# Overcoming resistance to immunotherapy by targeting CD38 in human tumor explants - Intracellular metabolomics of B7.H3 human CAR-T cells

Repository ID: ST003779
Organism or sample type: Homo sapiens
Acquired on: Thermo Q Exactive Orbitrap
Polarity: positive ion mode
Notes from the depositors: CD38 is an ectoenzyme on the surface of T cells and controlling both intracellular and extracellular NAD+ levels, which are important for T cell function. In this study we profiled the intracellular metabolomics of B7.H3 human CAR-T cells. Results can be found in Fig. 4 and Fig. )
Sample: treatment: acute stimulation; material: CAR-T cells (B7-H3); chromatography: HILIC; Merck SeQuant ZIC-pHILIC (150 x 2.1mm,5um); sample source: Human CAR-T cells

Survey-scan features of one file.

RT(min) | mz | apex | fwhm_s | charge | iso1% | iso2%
5.36 | 203.075 | 1.5e6 | 19 | - | - | -
5.36 | 160.061 | 6.5e5 | 15 | - | - | -
5.36 | 266.104 | 6.2e5 | 10 | - | - | -
5.36 | 285.072 | 3.5e5 | 37 | - | - | -
5.36 | 370.078 | 3.3e5 | 9 | - | - | -
5.36 | 354.082 | 3.1e5 | 39 | - | - | -
5.38 | 251.070 | 9.7e5 | 15 | - | - | -
5.38 | 108.068 | 9.4e5 | 16 | - | - | -
5.38 | 124.040 | 8.1e5 | 19 | - | - | -
5.38 | 253.080 | 6.1e5 | 26 | - | - | -
5.38 | 268.141 | 4.7e5 | 13 | - | - | -
5.40 | 173.100 | 1.8e6 | 15 | - | - | -
5.40 | 173.099 | 1.3e6 | 15 | - | - | -
5.40 | 173.034 | 3.0e5 | 8 | - | - | -
5.40 | 277.066 | 3.0e5 | 6 | - | - | -
5.40 | 310.113 | 2.7e5 | 45 | - | - | -
5.42 | 329.115 | 1.0e6 | 9 | - | - | -
5.42 | 234.097 | 8.8e5 | 52 | - | - | -
5.42 | 304.084 | 7.4e5 | 14 | - | - | -
5.42 | 199.089 | 5.3e5 | 15 | - | - | -
5.42 | 321.082 | 4.9e5 | 24 | - | - | -
5.42 | 387.121 | 2.7e5 | 7 | - | - | -
5.42 | 269.077 | 2.4e5 | 20 | - | - | -
5.44 | 322.094 | 6.6e5 | 9 | - | - | -
5.44 | 224.151 | 3.3e5 | 29 | - | - | -
5.44 | 87.044 | 2.4e5 | 16 | - | - | -
5.46 | 139.113 | 4.1e5 | 14 | - | - | -
5.46 | 132.106 | 3.3e5 | 17 | - | - | -
5.46 | 289.130 | 3.3e5 | 33 | - | - | -
5.46 | 376.162 | 3.1e5 | 56 | - | - | -
5.46 | 128.144 | 2.7e5 | 17 | - | - | -
5.46 | 128.071 | 2.6e5 | 28 | - | - | -
5.48 | 86.060 | 1.3e6 | 35 | - | - | -
5.48 | 420.151 | 8.2e5 | 20 | - | - | -
5.48 | 173.129 | 5.5e5 | 16 | - | - | -
5.48 | 241.082 | 4.3e5 | 21 | - | - | -
5.48 | 378.177 | 4.0e5 | 57 | - | - | -
5.48 | 209.092 | 3.7e5 | 17 | - | - | -
5.50 | 343.114 | 5.6e5 | 31 | - | - | -
5.50 | 427.168 | 5.3e5 | 20 | - | - | -
5.50 | 91.107 | 5.1e5 | 19 | - | - | -
5.52 | 370.234 | 5.4e5 | 15 | - | - | -
5.52 | 133.099 | 2.7e5 | 14 | - | - | -
5.54 | 244.118 | 8.7e5 | 13 | - | - | -
5.54 | 180.146 | 6.8e5 | 15 | - | - | -
5.54 | 251.135 | 5.3e5 | 14 | - | - | -
5.54 | 207.182 | 4.6e5 | 14 | - | - | -
5.54 | 240.098 | 4.5e5 | 53 | - | - | -
5.54 | 186.113 | 2.4e5 | 23 | - | - | -
5.56 | 170.093 | 2.2e6 | 15 | 1 | 9 | -
5.56 | 151.098 | 1.8e6 | 5 | - | - | -
5.56 | 193.109 | 1.2e6 | 5 | - | - | -
5.56 | 123.067 | 1.2e6 | 5 | - | - | -
5.56 | 175.098 | 9.9e5 | 6 | - | - | -
5.56 | 194.104 | 9.1e5 | 9 | - | - | -
5.56 | 156.077 | 8.9e5 | 5 | - | - | -
5.56 | 181.109 | 8.5e5 | 5 | - | - | -
5.56 | 191.093 | 8.3e5 | 5 | - | - | -
5.56 | 220.120 | 8.3e5 | 5 | - | - | -
5.56 | 168.069 | 7.9e5 | 50 | - | - | -
5.56 | 263.124 | 7.7e5 | 17 | - | - | -
5.56 | 169.109 | 7.6e5 | 5 | - | - | -
5.56 | 155.093 | 7.6e5 | 6 | - | - | -
5.56 | 208.120 | 7.2e5 | 6 | - | - | -
5.56 | 232.119 | 7.0e5 | 5 | - | - | -
5.56 | 128.082 | 6.9e5 | 5 | - | - | -
5.56 | 117.066 | 5.8e5 | 10 | - | - | -
5.56 | 131.082 | 4.6e5 | 8 | - | - | -
5.56 | 198.113 | 4.2e5 | 20 | - | - | -
5.56 | 132.097 | 4.1e5 | 13 | - | - | -
5.56 | 150.067 | 4.1e5 | 8 | - | - | -
5.56 | 205.182 | 4.1e5 | 15 | - | - | -
5.56 | 180.113 | 3.9e5 | 5 | - | - | -
5.56 | 115.123 | 3.8e5 | 73 | - | - | -
5.56 | 221.104 | 3.8e5 | 13 | - | - | -
5.56 | 211.119 | 3.6e5 | 13 | - | - | -
5.56 | 219.124 | 3.6e5 | 12 | - | - | -
5.56 | 247.130 | 3.4e5 | 13 | - | - | -
5.56 | 212.199 | 3.3e5 | 13 | - | - | -
5.56 | 214.109 | 3.2e5 | 15 | - | - | -
5.56 | 217.109 | 3.0e5 | 7 | - | - | -
5.56 | 124.051 | 3.0e5 | 9 | - | - | -
5.56 | 190.051 | 2.9e5 | 24 | - | - | -
5.56 | 125.090 | 2.4e5 | 56 | - | - | -
5.56 | 290.135 | 2.4e5 | 17 | - | - | -
5.58 | 98.071 | 1.9e6 | 7 | - | - | -
5.58 | 154.061 | 4.2e5 | 26 | - | - | -
5.60 | 194.093 | 1.3e6 | 17 | - | - | -
5.60 | 248.077 | 2.7e5 | 43 | - | - | -
5.62 | 204.112 | 8.8e5 | 17 | - | - | -
5.62 | 200.165 | 6.9e5 | 19 | - | - | -
5.62 | 103.087 | 3.2e5 | 16 | - | - | -
5.62 | 252.098 | 2.6e5 | 33 | - | - | -
5.63 | 159.077 | 9.9e5 | 16 | - | - | -
5.63 | 281.134 | 7.5e5 | 31 | - | - | -
5.63 | 308.118 | 7.0e5 | 55 | - | - | -
5.63 | 192.074 | 4.6e5 | 15 | - | - | -
5.65 | 227.087 | 6.8e5 | 13 | - | - | -
5.65 | 144.066 | 6.5e5 | 17 | - | - | -
5.65 | 123.041 | 3.8e5 | 78 | - | - | -
